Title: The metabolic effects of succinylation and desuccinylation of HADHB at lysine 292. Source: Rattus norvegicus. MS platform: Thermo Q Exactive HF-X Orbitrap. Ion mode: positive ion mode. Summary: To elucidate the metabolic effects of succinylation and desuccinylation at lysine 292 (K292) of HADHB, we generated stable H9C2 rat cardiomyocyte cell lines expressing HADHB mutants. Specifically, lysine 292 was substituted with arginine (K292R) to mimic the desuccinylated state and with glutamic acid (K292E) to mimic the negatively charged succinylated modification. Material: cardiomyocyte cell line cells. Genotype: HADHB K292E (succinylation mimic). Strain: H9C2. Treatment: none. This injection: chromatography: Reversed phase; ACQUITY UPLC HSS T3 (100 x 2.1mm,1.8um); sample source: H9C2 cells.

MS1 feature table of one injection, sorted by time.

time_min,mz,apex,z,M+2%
6.87,764.558,3.1e6,-,-
6.87,113.060,3.0e6,-,-
6.87,141.091,2.4e6,-,-
6.87,300.288,2.2e6,-,-
6.87,727.548,2.0e6,-,-
6.87,804.551,1.9e6,-,-
6.87,360.299,1.9e6,-,-
6.87,367.335,1.9e6,-,-
6.87,81.505,1.7e6,-,-
6.87,86.951,1.4e6,-,-
6.87,175.890,1.3e6,-,-
6.88,433.178,3.0e6,-,-
6.88,708.547,2.9e6,-,-
6.88,342.337,2.0e6,-,-
6.88,818.598,1.7e6,-,-
6.88,84.287,1.3e6,-,-
6.88,139.146,9.1e5,-,-
6.88,190.392,8.8e5,-,-
6.89,204.138,2.8e6,-,-
6.89,295.227,2.5e6,-,-
6.89,767.574,1.7e6,-,-
6.89,209.153,1.7e6,-,-
6.89,189.638,1.1e6,-,-
6.89,90.065,9.0e5,-,-
6.91,834.595,5.7e6,-,-
6.91,242.284,3.3e6,-,-
6.91,221.117,3.2e6,-,-
6.91,700.527,1.7e6,-,-
6.91,97.040,9.4e5,-,-
6.92,837.617,3.3e6,-,-
6.92,294.206,2.5e6,-,-
6.92,410.311,2.3e6,-,-
6.92,924.713,1.3e6,-,-
6.92,117.102,9.0e5,-,-
6.93,454.338,4.0e6,-,-
6.93,258.243,2.9e6,-,-
6.93,770.596,2.4e6,-,-
6.93,130.586,1.3e6,-,-
6.94,480.345,7.0e6,-,-
6.94,163.075,4.3e6,-,-
